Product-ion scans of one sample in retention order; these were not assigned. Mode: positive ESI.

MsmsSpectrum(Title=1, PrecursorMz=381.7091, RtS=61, peak_list=[(129.102,0.256),(136.075,1.000),(137.074,0.090),(147.044,0.087),(181.095,0.267),(207.113,0.161),(215.138,0.405),(239.114,0.101),(239.151,0.202),(240.135,0.274),(249.154,0.087),(257.163,0.091),(270.147,0.114),(275.108,0.101),(277.157,0.116),(292.128,0.459),(293.129,0.079),(381.709,0.483)])

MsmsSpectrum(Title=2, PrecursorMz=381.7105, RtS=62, peak_list=[(119.050,0.119),(120.082,0.106),(129.103,0.386),(136.075,1.000),(137.075,0.088),(181.096,0.350),(207.112,0.165),(211.124,0.089),(215.138,0.454),(235.108,0.079),(239.150,0.210),(240.133,0.266),(241.130,0.080),(270.144,0.107),(275.092,0.080),(292.128,0.324),(380.201,0.079),(381.708,0.180)])

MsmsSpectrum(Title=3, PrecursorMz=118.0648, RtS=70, peak_list=[(91.054,0.072),(118.066,1.000)])

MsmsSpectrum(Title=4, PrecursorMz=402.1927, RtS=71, peak_list=[(102.054,0.345),(130.045,0.266),(148.061,0.827),(173.084,0.180),(173.128,0.140),(187.109,0.161),(188.068,0.929),(203.103,0.244),(205.096,0.812),(213.095,0.143),(235.090,0.333),(240.129,0.215),(312.174,0.152),(314.138,0.152),(320.164,0.154),(332.148,1.000),(333.147,0.229),(400.226,0.660)])

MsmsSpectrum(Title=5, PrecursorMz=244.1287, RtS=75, peak_list=[(86.091,0.140),(120.080,0.306),(121.048,0.132),(129.087,0.115),(129.102,0.128),(147.050,0.091),(152.087,0.138),(170.016,0.109),(175.121,0.227),(181.059,0.137),(184.111,0.116),(200.150,0.096),(217.127,0.226),(223.041,0.094),(227.105,0.113),(228.174,0.097),(240.144,0.123),(244.131,1.000)])

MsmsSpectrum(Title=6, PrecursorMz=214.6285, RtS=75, peak_list=[(84.046,0.336),(102.042,0.287),(102.052,0.229),(110.077,0.183),(115.084,0.299),(130.050,1.000),(131.053,0.186),(147.110,0.275),(148.074,0.168),(157.136,0.174),(159.094,0.197),(166.127,0.200),(168.123,0.246),(169.136,0.267),(181.097,0.180),(183.150,0.191),(185.125,0.226),(213.119,0.214)])

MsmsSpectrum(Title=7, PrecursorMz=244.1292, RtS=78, peak_list=[(88.045,0.103),(102.056,0.100),(104.047,0.218),(116.067,0.219),(120.069,0.123),(129.101,0.154),(143.057,0.143),(146.058,0.145),(147.076,0.141),(147.111,0.125),(158.119,0.149),(184.127,0.110),(197.128,0.120),(201.122,0.123),(217.127,0.209),(227.094,0.148),(236.150,0.131),(244.127,1.000)])

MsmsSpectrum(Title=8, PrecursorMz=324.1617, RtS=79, peak_list=[(86.094,0.093),(110.070,0.116),(114.092,0.151),(167.095,0.112),(183.120,0.153),(183.149,0.214),(200.145,0.154),(207.114,0.132),(211.113,0.095),(213.088,0.132),(226.120,0.121),(229.156,0.179),(230.160,0.102),(244.153,0.087),(272.133,1.000),(273.140,0.200),(279.149,0.114),(301.165,0.207)])

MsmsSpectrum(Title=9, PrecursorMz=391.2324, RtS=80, peak_list=[(116.070,0.118),(129.098,0.170),(187.105,0.103),(217.135,0.250),(230.143,0.103),(231.170,0.161),(241.076,0.124),(244.162,0.400),(245.128,0.243),(273.137,0.177),(309.175,0.186),(339.190,0.140),(357.199,0.106),(372.184,0.183),(373.196,0.107),(389.193,0.140),(389.229,0.123),(391.229,1.000)])

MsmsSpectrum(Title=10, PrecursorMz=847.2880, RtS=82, peak_list=[(229.148,0.163),(241.079,0.200),(244.129,0.313),(259.103,0.126),(282.107,0.130),(328.109,0.229),(345.156,0.167),(414.221,0.201),(428.245,0.128),(444.243,0.216),(474.190,0.249),(582.328,0.351),(583.305,0.164),(583.343,0.138),(589.289,0.130),(749.307,0.180),(808.007,0.302),(847.278,1.000)])

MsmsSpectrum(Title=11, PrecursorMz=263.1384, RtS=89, peak_list=[(86.095,0.031),(129.101,0.029),(147.109,0.089),(157.133,0.421),(158.134,0.041),(167.080,0.033),(171.121,0.025),(185.127,0.253),(186.132,0.055),(187.110,0.047),(198.109,0.027),(203.079,0.025),(213.117,0.042),(216.112,0.024),(244.164,0.293),(245.091,0.156),(245.161,0.035),(263.138,1.000)])

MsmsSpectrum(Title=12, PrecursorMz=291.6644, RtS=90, peak_list=[(84.043,0.542),(95.062,0.514),(102.056,0.377),(110.069,0.967),(129.104,0.769),(132.065,0.792),(132.106,0.377),(173.129,0.425),(201.119,0.599),(215.134,0.505),(219.154,0.377),(226.157,0.556),(240.137,0.693),(244.160,0.820),(245.144,1.000),(247.107,0.594),(247.159,0.608),(290.117,0.420)])

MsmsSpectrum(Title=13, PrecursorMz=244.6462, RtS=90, peak_list=[(84.083,0.311),(86.099,0.333),(116.067,0.242),(120.079,0.470),(121.062,0.275),(129.102,0.665),(130.092,0.284),(134.045,0.291),(147.114,0.747),(166.092,0.228),(199.131,0.226),(217.131,1.000),(218.132,0.291),(226.122,0.255),(226.157,0.432),(227.102,0.222),(227.131,0.317),(243.144,0.257)])

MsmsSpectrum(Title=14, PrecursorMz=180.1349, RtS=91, peak_list=[(86.094,0.662),(101.109,0.156),(118.083,0.623),(120.079,0.208),(129.101,1.000),(130.082,0.494),(142.040,0.844),(144.956,0.727),(153.099,0.714),(167.123,0.688),(170.068,0.571)])

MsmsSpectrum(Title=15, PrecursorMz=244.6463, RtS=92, peak_list=[(84.080,0.417),(85.086,0.181),(86.066,0.179),(102.052,0.173),(120.080,0.398),(129.098,0.312),(130.049,0.329),(130.086,0.233),(147.079,0.281),(147.109,0.354),(173.125,0.325),(217.130,1.000),(226.116,0.304),(226.146,0.344),(227.142,0.158),(228.093,0.171),(242.184,0.179),(243.145,0.512)])

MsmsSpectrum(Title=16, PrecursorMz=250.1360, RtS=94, peak_list=[(75.053,0.141),(86.099,0.141),(95.066,0.139),(104.053,0.137),(110.068,0.421),(120.083,1.000),(144.101,0.198),(156.077,0.905),(157.079,0.274),(175.116,0.164),(178.127,0.181),(187.094,0.168),(196.045,0.135),(197.124,0.354),(207.121,0.189),(219.121,0.177),(219.151,0.760),(235.114,0.326)])

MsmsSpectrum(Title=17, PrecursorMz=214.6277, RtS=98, peak_list=[(84.025,0.046),(84.040,0.194),(86.098,0.085),(102.055,0.060),(115.089,0.348),(116.072,0.072),(130.050,1.000),(131.054,0.065),(147.071,0.089),(148.115,0.047),(157.135,0.227),(166.125,0.108),(168.106,0.049),(183.151,0.080),(185.129,0.454),(187.123,0.056),(188.067,0.070),(209.089,0.058)])

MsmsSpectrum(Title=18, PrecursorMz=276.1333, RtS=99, peak_list=[(100.076,0.018),(120.083,0.130),(133.020,0.019),(136.076,0.053),(159.071,0.026),(186.064,0.020),(186.090,0.084),(187.092,0.021),(195.074,0.019),(231.110,0.204),(245.092,0.028),(259.054,0.025),(259.107,1.000),(260.076,0.028),(260.110,0.146),(261.105,0.024),(267.173,0.023),(276.137,0.362)])

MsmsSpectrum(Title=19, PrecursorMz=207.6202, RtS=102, peak_list=[(84.046,0.508),(86.097,0.305),(102.078,0.271),(112.034,0.292),(115.081,0.491),(130.046,0.665),(143.116,1.000),(147.077,0.369),(156.115,0.174),(166.127,0.335),(171.117,0.419),(180.149,0.165),(181.096,0.110),(189.075,0.466),(189.106,0.195),(190.072,0.203),(199.109,0.186),(206.055,0.199)])

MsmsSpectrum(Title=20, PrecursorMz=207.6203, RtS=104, peak_list=[(84.043,0.295),(115.087,0.223),(129.995,0.080),(130.050,1.000),(131.054,0.071),(143.118,0.438),(147.079,0.066),(148.044,0.066),(155.082,0.067),(161.036,0.052),(164.041,0.087),(171.103,0.103),(176.102,0.057),(179.036,0.059),(181.096,0.086),(190.111,0.055),(199.108,0.068),(205.138,0.081)])

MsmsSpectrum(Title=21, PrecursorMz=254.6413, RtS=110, peak_list=[(120.080,0.172),(127.087,0.081),(129.102,0.119),(130.048,0.075),(130.086,0.114),(142.087,0.109),(147.112,0.332),(152.072,0.166),(166.061,0.167),(169.087,0.105),(187.106,1.000),(188.112,0.081),(197.095,0.086),(209.120,0.077),(215.103,0.277),(226.120,0.102),(234.125,0.089),(251.149,0.305)])

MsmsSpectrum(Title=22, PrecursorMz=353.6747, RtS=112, peak_list=[(104.052,0.156),(110.070,0.068),(120.078,0.071),(127.085,0.493),(129.103,0.143),(130.086,0.100),(147.113,0.151),(175.088,1.000),(176.093,0.060),(188.071,0.064),(199.069,0.068),(201.122,0.081),(203.083,0.341),(204.087,0.070),(245.076,0.125),(260.196,0.513),(261.092,0.070),(353.676,0.092)])

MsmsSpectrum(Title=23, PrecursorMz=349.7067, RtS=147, peak_list=[(116.069,0.061),(143.117,0.826),(144.121,0.083),(171.112,1.000),(172.113,0.083),(183.149,0.583),(184.155,0.081),(199.106,0.189),(211.142,0.273),(212.144,0.095),(215.136,0.137),(217.116,0.649),(256.149,0.116),(268.164,0.062),(294.181,0.106),(300.153,0.056),(312.191,0.405),(318.162,0.294)])

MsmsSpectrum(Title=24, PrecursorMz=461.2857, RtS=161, peak_list=[(86.098,0.082),(110.072,0.244),(169.131,0.097),(173.126,0.072),(178.134,0.067),(183.149,0.068),(186.120,0.104),(197.127,0.162),(223.151,0.220),(229.153,1.000),(230.153,0.179),(251.151,0.613),(263.139,0.319),(264.143,0.106),(360.190,0.332),(361.189,0.110),(459.260,0.521),(461.284,0.988)])

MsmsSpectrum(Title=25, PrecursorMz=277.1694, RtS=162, peak_list=[(86.096,1.000),(125.069,0.080),(132.100,0.132),(167.082,0.225),(168.080,0.079),(183.148,0.437),(184.106,0.126),(184.146,0.071),(195.076,0.304),(211.145,0.318),(212.102,0.744),(213.106,0.068),(229.150,0.493),(230.153,0.076),(239.136,0.063),(254.166,0.264),(264.129,0.073),(267.131,0.056)])

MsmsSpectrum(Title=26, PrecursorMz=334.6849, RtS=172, peak_list=[(86.094,0.069),(141.100,0.037),(167.081,0.056),(183.146,0.054),(184.106,0.079),(195.075,0.050),(201.123,1.000),(202.124,0.133),(212.104,0.438),(213.102,0.082),(229.120,0.286),(229.155,0.559),(230.128,0.035),(230.158,0.060),(239.145,0.049),(292.129,0.059),(309.146,0.153),(326.181,0.037)])

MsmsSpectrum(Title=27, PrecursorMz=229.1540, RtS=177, peak_list=[(100.077,0.128),(125.096,0.195),(132.096,0.208),(181.092,0.185),(184.095,0.105),(211.140,0.178),(229.155,1.000)])

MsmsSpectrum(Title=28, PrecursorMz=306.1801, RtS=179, peak_list=[(104.061,0.139),(116.072,0.283),(120.080,1.000),(121.083,0.125),(129.096,0.155),(130.101,0.146),(144.042,0.239),(159.117,0.128),(166.085,0.740),(172.107,0.135),(174.048,0.146),(197.065,0.125),(197.160,0.141),(208.091,0.260),(245.134,0.223),(280.178,0.135),(283.141,0.128),(299.204,0.320)])

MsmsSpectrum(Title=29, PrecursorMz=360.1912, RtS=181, peak_list=[(86.098,0.076),(116.072,0.206),(126.046,0.053),(147.079,0.085),(167.122,0.057),(170.055,0.059),(203.124,0.084),(204.127,0.060),(216.137,0.078),(217.089,0.055),(217.136,0.094),(229.154,0.057),(244.126,0.095),(245.126,0.052),(263.138,0.389),(264.134,0.061),(341.181,0.105),(360.190,1.000)])

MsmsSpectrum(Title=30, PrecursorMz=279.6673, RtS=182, peak_list=[(82.088,0.078),(103.056,0.088),(120.081,1.000),(121.088,0.199),(166.086,0.710),(167.113,0.129),(169.129,0.204),(170.143,0.099),(171.148,0.773),(180.094,0.099),(182.113,0.255),(195.099,0.079),(197.092,0.084),(197.125,0.157),(199.145,0.547),(263.135,0.305),(264.136,0.107),(268.208,0.105)])

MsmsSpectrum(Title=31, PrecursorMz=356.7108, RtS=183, peak_list=[(116.071,0.151),(155.105,0.053),(169.075,0.060),(183.121,0.131),(197.107,0.089),(199.177,0.118),(223.119,0.106),(224.125,0.070),(227.171,0.125),(229.153,1.000),(230.157,0.216),(240.144,0.431),(241.153,0.115),(245.180,0.061),(251.139,0.051),(261.130,0.083),(279.137,0.050),(337.198,0.052)])

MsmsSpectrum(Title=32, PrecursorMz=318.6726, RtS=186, peak_list=[(116.069,1.000),(117.073,0.089),(119.055,0.046),(120.082,0.070),(136.073,0.080),(176.110,0.038),(206.106,0.068),(216.140,0.041),(233.126,0.339),(233.165,0.244),(234.136,0.062),(245.125,0.040),(251.123,0.076),(261.127,0.130),(261.162,0.270),(262.128,0.038),(262.161,0.079),(279.082,0.051)])

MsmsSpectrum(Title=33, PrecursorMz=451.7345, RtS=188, peak_list=[(116.072,0.034),(120.081,0.201),(205.115,0.037),(207.112,0.072),(212.103,0.175),(213.120,0.053),(229.155,1.000),(230.158,0.158),(235.109,0.074),(309.142,0.064),(332.121,0.070),(343.198,0.040),(350.134,0.182),(351.123,0.037),(435.227,0.114),(440.251,0.142),(441.247,0.040),(443.221,0.040)])

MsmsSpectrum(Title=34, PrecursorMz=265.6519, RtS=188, peak_list=[(86.098,0.411),(109.072,0.073),(115.066,0.072),(115.084,0.184),(127.082,0.137),(132.102,0.195),(155.053,0.112),(155.082,1.000),(157.085,0.070),(172.084,0.088),(172.111,0.070),(173.097,0.096),(186.112,0.075),(217.129,0.091),(230.119,0.070),(230.154,0.085),(252.133,0.110),(256.148,0.164)])

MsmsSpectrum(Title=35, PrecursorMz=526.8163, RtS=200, peak_list=[(116.068,0.177),(157.129,0.172),(183.148,0.157),(185.128,0.718),(185.165,0.216),(186.127,0.135),(213.159,0.275),(229.153,1.000),(230.153,0.148),(244.126,0.138),(245.182,0.367),(284.197,0.984),(285.206,0.144),(344.256,0.191),(369.289,0.116),(376.226,0.126),(397.281,0.514),(398.288,0.144)])

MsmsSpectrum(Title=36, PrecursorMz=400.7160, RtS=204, peak_list=[(102.051,0.174),(118.087,0.646),(120.081,0.202),(166.087,0.280),(169.132,0.276),(185.127,0.441),(185.164,1.000),(197.128,0.230),(213.123,0.631),(213.158,0.402),(217.129,0.180),(226.118,0.379),(229.114,0.172),(229.154,0.658),(245.126,0.167),(310.178,0.264),(344.181,0.258),(391.194,0.416)])

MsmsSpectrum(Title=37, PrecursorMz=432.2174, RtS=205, peak_list=[(76.040,0.082),(86.093,0.076),(116.072,0.213),(120.080,1.000),(121.085,0.090),(169.098,0.069),(185.160,0.058),(199.103,0.097),(223.107,0.362),(227.099,0.099),(229.155,0.132),(245.120,0.079),(272.160,0.057),(298.156,0.055),(300.168,0.084),(316.164,0.079),(326.166,0.078),(397.208,0.068)])

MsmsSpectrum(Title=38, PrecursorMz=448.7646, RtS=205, peak_list=[(101.069,0.293),(116.067,0.918),(171.150,0.410),(172.156,0.498),(180.098,0.319),(196.118,0.323),(199.146,1.000),(200.138,0.394),(205.098,0.690),(213.119,0.404),(217.140,0.329),(222.124,0.977),(223.104,0.404),(244.124,0.287),(250.123,0.974),(284.122,0.694),(313.192,0.423),(446.241,0.449)])

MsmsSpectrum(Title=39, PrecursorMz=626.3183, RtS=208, peak_list=[(116.071,0.508),(133.057,0.463),(166.080,0.320),(183.113,0.317),(183.149,0.428),(185.128,0.403),(214.118,0.515),(215.138,0.452),(217.134,0.269),(229.121,0.266),(229.155,1.000),(230.116,0.382),(244.130,0.656),(245.119,0.399),(326.204,0.275),(472.233,0.295),(624.267,0.281),(626.312,0.527)])

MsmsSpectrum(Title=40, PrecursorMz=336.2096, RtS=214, peak_list=[(86.096,0.162),(120.079,0.891),(132.073,0.097),(132.102,1.000),(167.119,0.104),(171.117,0.076),(171.147,0.453),(172.148,0.133),(182.114,0.101),(195.112,0.323),(199.144,0.201),(200.147,0.117),(212.136,0.093),(217.134,0.151),(245.123,0.108),(294.176,0.099),(296.202,0.133),(314.193,0.178)])

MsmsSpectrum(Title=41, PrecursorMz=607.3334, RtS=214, peak_list=[(183.144,0.181),(185.167,0.158),(213.082,0.078),(213.160,0.097),(229.115,0.095),(229.155,0.495),(230.113,1.000),(231.115,0.116),(244.134,0.086),(245.126,0.120),(273.109,0.090),(326.205,0.194),(337.232,0.108),(365.222,0.085),(376.222,0.122),(385.248,0.077),(594.325,0.144),(604.295,0.088)])

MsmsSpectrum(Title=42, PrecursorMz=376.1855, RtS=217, peak_list=[(91.056,0.096),(130.058,0.109),(145.078,0.106),(174.126,1.000),(175.131,0.144),(211.144,0.149),(217.135,0.226),(229.156,0.390),(230.156,0.082),(231.152,0.187),(240.114,0.100),(245.161,0.100),(259.142,0.285),(263.138,0.619),(264.139,0.201),(301.355,0.084),(311.115,0.088),(340.193,0.097)])

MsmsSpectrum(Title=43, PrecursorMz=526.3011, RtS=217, peak_list=[(116.070,0.398),(171.089,0.202),(181.096,0.147),(211.142,0.171),(215.139,0.308),(227.157,0.441),(229.153,0.643),(236.137,0.254),(245.135,0.160),(251.148,0.137),(264.137,0.132),(284.174,0.143),(312.175,0.423),(360.192,0.129),(383.219,0.186),(395.234,0.250),(523.314,0.122),(526.304,1.000)])

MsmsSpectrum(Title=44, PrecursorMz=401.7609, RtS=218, peak_list=[(116.071,0.332),(143.118,0.083),(171.116,0.085),(178.130,0.083),(183.143,0.083),(215.140,0.131),(229.154,1.000),(230.157,0.174),(233.142,0.092),(244.132,0.097),(245.111,0.083),(249.101,0.094),(251.150,0.207),(267.140,0.106),(268.137,0.113),(310.149,0.127),(310.212,0.076),(384.213,0.080)])

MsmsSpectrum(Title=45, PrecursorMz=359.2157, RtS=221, peak_list=[(116.068,0.240),(133.062,0.188),(164.043,0.161),(166.063,0.639),(168.140,0.188),(176.117,0.153),(197.129,0.158),(229.118,0.172),(229.155,1.000),(243.058,0.191),(261.122,0.235),(279.146,0.918),(280.057,0.156),(297.134,0.197),(315.108,0.213),(325.120,0.194),(325.145,0.158),(343.094,0.150)])

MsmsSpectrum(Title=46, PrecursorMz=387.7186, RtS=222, peak_list=[(116.069,0.220),(197.106,0.119),(199.145,0.138),(203.118,0.173),(215.104,0.111),(215.134,0.086),(217.136,0.169),(229.154,1.000),(230.158,0.260),(233.132,0.082),(244.119,0.097),(245.131,0.089),(261.143,0.081),(274.162,0.105),(285.135,0.089),(302.149,0.110),(330.136,0.079),(342.181,0.082)])

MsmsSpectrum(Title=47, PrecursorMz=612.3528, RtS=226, peak_list=[(169.134,0.123),(197.126,0.121),(199.143,1.000),(213.115,0.139),(227.105,0.218),(229.116,0.338),(229.150,0.201),(230.111,0.181),(241.132,0.124),(245.115,0.696),(296.198,0.125),(298.209,0.679),(299.220,0.236),(326.181,0.135),(344.134,0.156),(344.180,0.967),(345.181,0.341),(427.270,0.171)])

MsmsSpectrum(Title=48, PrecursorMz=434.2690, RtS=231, peak_list=[(86.096,0.110),(120.078,0.155),(132.102,1.000),(169.133,0.323),(197.128,0.473),(279.167,0.225),(294.182,0.085),(295.187,0.576),(295.690,0.223),(296.195,0.576),(297.199,0.110),(342.179,0.115),(343.185,0.078),(367.268,0.117),(376.221,0.085),(393.253,0.106),(395.265,0.585),(396.264,0.123)])

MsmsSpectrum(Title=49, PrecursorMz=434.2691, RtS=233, peak_list=[(86.098,0.129),(116.073,0.240),(132.102,0.721),(169.134,0.321),(170.134,0.175),(188.070,0.127),(195.111,0.161),(197.127,0.659),(198.125,0.152),(203.078,0.132),(244.126,0.167),(245.129,0.305),(295.186,0.567),(296.191,0.537),(297.201,0.129),(376.228,0.146),(395.264,1.000),(396.266,0.357)])

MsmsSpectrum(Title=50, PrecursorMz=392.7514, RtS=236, peak_list=[(86.099,0.179),(116.071,0.216),(120.076,0.381),(132.103,0.521),(167.120,0.160),(185.080,0.185),(185.160,0.336),(197.123,0.177),(211.141,0.193),(212.148,0.177),(213.158,1.000),(279.171,0.384),(282.215,0.168),(312.236,0.168),(342.184,0.280),(347.142,0.182),(376.217,0.185),(390.236,0.294)])

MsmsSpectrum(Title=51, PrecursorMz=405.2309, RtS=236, peak_list=[(116.073,0.302),(130.053,0.337),(148.082,0.342),(151.090,0.380),(167.050,0.327),(169.138,0.532),(213.162,0.400),(223.145,0.810),(239.173,0.775),(244.131,1.000),(245.131,0.415),(260.191,0.302),(314.223,0.342),(335.204,0.312),(336.137,0.351),(342.228,0.337),(370.210,0.322),(403.179,0.356)])

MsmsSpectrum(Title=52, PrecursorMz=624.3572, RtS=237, peak_list=[(116.067,0.047),(183.151,0.063),(229.153,0.894),(230.117,0.061),(230.155,0.200),(245.131,0.043),(263.143,0.040),(269.940,0.052),(283.129,0.067),(285.158,0.037),(310.215,0.037),(331.958,0.048),(475.989,0.037),(621.335,0.082),(622.026,1.000),(622.311,0.051),(622.341,0.047),(624.350,0.082)])

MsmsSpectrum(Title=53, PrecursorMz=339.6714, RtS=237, peak_list=[(116.070,1.000),(130.109,0.081),(143.113,0.084),(166.089,0.110),(183.137,0.100),(186.094,0.078),(213.067,0.083),(240.079,0.123),(241.091,0.102),(258.062,0.344),(259.068,0.272),(261.116,0.091),(262.126,0.092),(283.094,0.078),(325.061,0.108),(325.129,0.623),(326.143,0.080),(338.130,0.086)])

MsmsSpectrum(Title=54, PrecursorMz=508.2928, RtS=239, peak_list=[(116.071,0.120),(169.079,0.110),(182.088,0.071),(217.134,0.067),(229.152,0.140),(236.114,0.124),(237.128,0.078),(252.148,1.000),(253.152,0.213),(255.114,0.127),(257.132,0.067),(276.060,0.067),(283.106,0.107),(326.194,0.086),(365.228,0.254),(393.214,0.099),(411.251,0.083),(508.297,0.998)])

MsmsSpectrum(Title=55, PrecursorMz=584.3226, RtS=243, peak_list=[(114.089,0.283),(183.150,0.513),(213.158,0.294),(217.133,0.358),(229.160,0.602),(230.114,0.362),(231.121,0.330),(241.154,0.312),(244.131,0.566),(259.118,0.365),(263.142,0.387),(326.203,1.000),(331.200,0.351),(342.179,0.272),(344.153,0.341),(344.184,0.889),(360.185,0.305),(584.328,0.337)])

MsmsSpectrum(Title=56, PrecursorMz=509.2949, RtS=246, peak_list=[(116.072,0.091),(183.149,0.067),(211.143,0.129),(227.100,0.069),(229.152,0.092),(231.154,0.067),(255.107,0.064),(273.120,0.065),(281.149,1.000),(282.151,0.185),(283.101,0.056),(314.064,0.070),(326.214,0.063),(383.241,0.059),(394.225,0.351),(395.234,0.080),(432.172,0.063),(509.289,0.187)])

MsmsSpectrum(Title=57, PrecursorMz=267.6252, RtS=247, peak_list=[(110.067,0.395),(120.051,0.202),(167.014,0.173),(167.060,0.241),(178.136,0.284),(185.070,1.000),(186.058,0.165),(193.087,0.199),(195.052,0.182),(212.081,0.295),(213.063,0.227),(221.135,0.179),(224.083,0.165),(224.155,0.159),(227.117,0.304),(234.122,0.267),(251.154,0.170),(262.133,0.273)])

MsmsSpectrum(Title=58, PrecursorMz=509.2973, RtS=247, peak_list=[(116.071,0.365),(156.100,0.135),(183.151,0.195),(202.091,0.137),(211.142,0.135),(227.100,0.212),(229.156,0.172),(245.125,0.174),(252.141,0.178),(255.121,0.208),(259.122,0.127),(281.148,1.000),(282.157,0.168),(326.216,0.147),(366.237,0.162),(394.231,0.600),(395.141,0.133),(395.239,0.147)])

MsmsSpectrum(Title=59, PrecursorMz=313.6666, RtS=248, peak_list=[(86.094,0.053),(116.070,1.000),(117.074,0.039),(160.050,0.070),(178.059,0.187),(183.150,0.105),(188.046,0.061),(200.164,0.043),(206.058,0.197),(207.052,0.044),(211.150,0.044),(273.136,0.847),(274.134,0.085),(275.112,0.036),(295.229,0.032),(296.244,0.028),(301.131,0.648),(302.133,0.131)])

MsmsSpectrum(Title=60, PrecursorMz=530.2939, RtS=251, peak_list=[(116.032,0.171),(116.073,0.177),(126.059,0.186),(127.065,0.195),(127.089,0.186),(169.058,0.189),(189.091,0.238),(227.037,0.174),(229.155,1.000),(240.164,0.198),(244.129,0.226),(263.141,0.317),(271.116,0.293),(284.148,0.256),(302.141,0.232),(324.221,0.207),(467.263,0.207),(530.294,0.875)])

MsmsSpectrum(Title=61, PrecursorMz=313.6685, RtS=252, peak_list=[(116.049,0.182),(162.021,0.051),(167.016,0.153),(173.124,0.247),(178.071,0.062),(199.122,0.185),(200.164,1.000),(201.159,0.185),(222.043,0.207),(227.176,0.149),(239.208,0.244),(249.861,0.095),(250.099,0.294),(277.210,0.149),(280.133,0.178),(294.154,0.098),(296.098,0.196),(301.131,0.084)])

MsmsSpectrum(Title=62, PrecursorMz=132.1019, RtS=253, peak_list=[(86.080,0.164),(86.098,0.743),(132.099,1.000)])

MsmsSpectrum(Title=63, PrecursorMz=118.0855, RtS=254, peak_list=[(117.076,0.104),(118.086,1.000),(118.123,0.153)])

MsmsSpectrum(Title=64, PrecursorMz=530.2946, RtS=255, peak_list=[(112.081,0.171),(116.071,0.411),(127.087,0.193),(183.147,0.206),(186.117,0.178),(209.130,0.187),(229.152,1.000),(244.130,0.206),(245.121,0.193),(246.131,0.252),(253.121,0.199),(256.113,0.193),(283.118,0.383),(302.150,0.221),(313.103,0.206),(403.223,0.181),(472.195,0.187),(530.288,0.894)])

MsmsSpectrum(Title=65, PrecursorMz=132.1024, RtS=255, peak_list=[(86.100,0.490),(132.101,1.000)])

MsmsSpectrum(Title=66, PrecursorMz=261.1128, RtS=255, peak_list=[(136.074,0.584),(147.045,0.377),(215.086,1.000),(233.167,0.351),(237.131,0.182)])

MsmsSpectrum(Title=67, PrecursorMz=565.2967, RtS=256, peak_list=[(116.067,0.162),(147.077,0.109),(193.096,0.424),(195.112,0.146),(208.108,0.153),(221.087,0.232),(222.091,0.100),(226.071,0.143),(226.117,0.418),(229.156,0.114),(230.112,1.000),(231.126,0.105),(244.127,0.153),(245.132,0.124),(318.143,0.163),(344.183,0.301),(345.184,0.115),(454.212,0.135)])

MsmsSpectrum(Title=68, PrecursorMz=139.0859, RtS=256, peak_list=[(109.073,0.113),(111.057,0.086),(120.047,0.060),(121.075,0.292),(139.084,1.000)])

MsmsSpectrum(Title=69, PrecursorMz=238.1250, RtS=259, peak_list=[(95.087,0.074),(106.062,0.079),(114.092,0.057),(163.062,0.052),(164.113,0.109),(227.156,0.016),(238.128,1.000)])

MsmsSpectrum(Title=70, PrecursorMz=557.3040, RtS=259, peak_list=[(183.073,0.072),(183.153,0.124),(203.098,0.084),(227.110,0.124),(229.093,0.075),(229.153,0.141),(245.081,0.115),(245.114,1.000),(246.125,0.146),(259.175,0.094),(263.131,0.076),(342.179,0.136),(343.171,0.149),(360.191,0.320),(361.189,0.084),(362.192,0.101),(445.068,0.093),(455.260,0.131)])

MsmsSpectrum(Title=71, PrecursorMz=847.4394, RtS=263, peak_list=[(204.060,0.282),(217.134,0.246),(229.163,0.296),(244.131,0.264),(254.142,0.257),(263.138,0.246),(270.143,0.359),(284.162,0.236),(309.164,0.317),(333.185,0.468),(396.152,0.271),(405.143,0.588),(490.219,0.299),(552.259,0.253),(581.288,0.289),(675.984,0.275),(807.994,1.000),(809.013,0.296)])

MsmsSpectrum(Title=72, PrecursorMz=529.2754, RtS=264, peak_list=[(116.054,0.188),(157.128,0.170),(179.089,0.174),(213.033,0.201),(229.115,0.194),(229.155,1.000),(241.088,0.146),(262.195,0.222),(273.125,0.163),(277.107,0.160),(282.212,0.243),(299.142,0.149),(327.210,0.156),(332.169,0.163),(332.235,0.163),(334.132,0.184),(341.098,0.188),(346.933,0.170)])

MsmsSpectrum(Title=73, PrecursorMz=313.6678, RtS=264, peak_list=[(116.071,0.482),(163.059,0.050),(175.054,0.067),(183.119,0.065),(183.140,0.048),(188.045,0.237),(194.108,0.048),(202.085,0.055),(205.072,0.127),(206.057,0.222),(231.122,0.106),(255.114,0.050),(259.123,0.075),(260.143,0.058),(273.135,1.000),(274.139,0.124),(301.129,0.370),(302.131,0.173)])

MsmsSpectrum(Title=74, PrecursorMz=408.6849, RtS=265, peak_list=[(167.014,0.505),(178.054,0.540),(211.134,0.629),(215.015,0.691),(231.076,0.505),(248.129,0.549),(268.137,0.558),(272.073,0.478),(289.064,0.629),(289.097,0.726),(317.061,0.540),(319.078,0.885),(344.139,0.531),(352.136,0.496),(371.199,1.000),(373.152,0.478),(380.271,0.629),(402.190,0.575)])

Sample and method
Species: Staphylococcus epidermidis
Acquired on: maXis
Study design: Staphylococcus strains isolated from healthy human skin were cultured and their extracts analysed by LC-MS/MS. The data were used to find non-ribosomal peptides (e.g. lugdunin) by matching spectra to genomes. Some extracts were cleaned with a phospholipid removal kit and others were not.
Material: bacterial culture supernatant extract
Setting: healthy human skin isolate
Extract: methanol
Medium: Tryptic Soy Broth
Dataset: Staphylococcus healthy skin isolates
Accession: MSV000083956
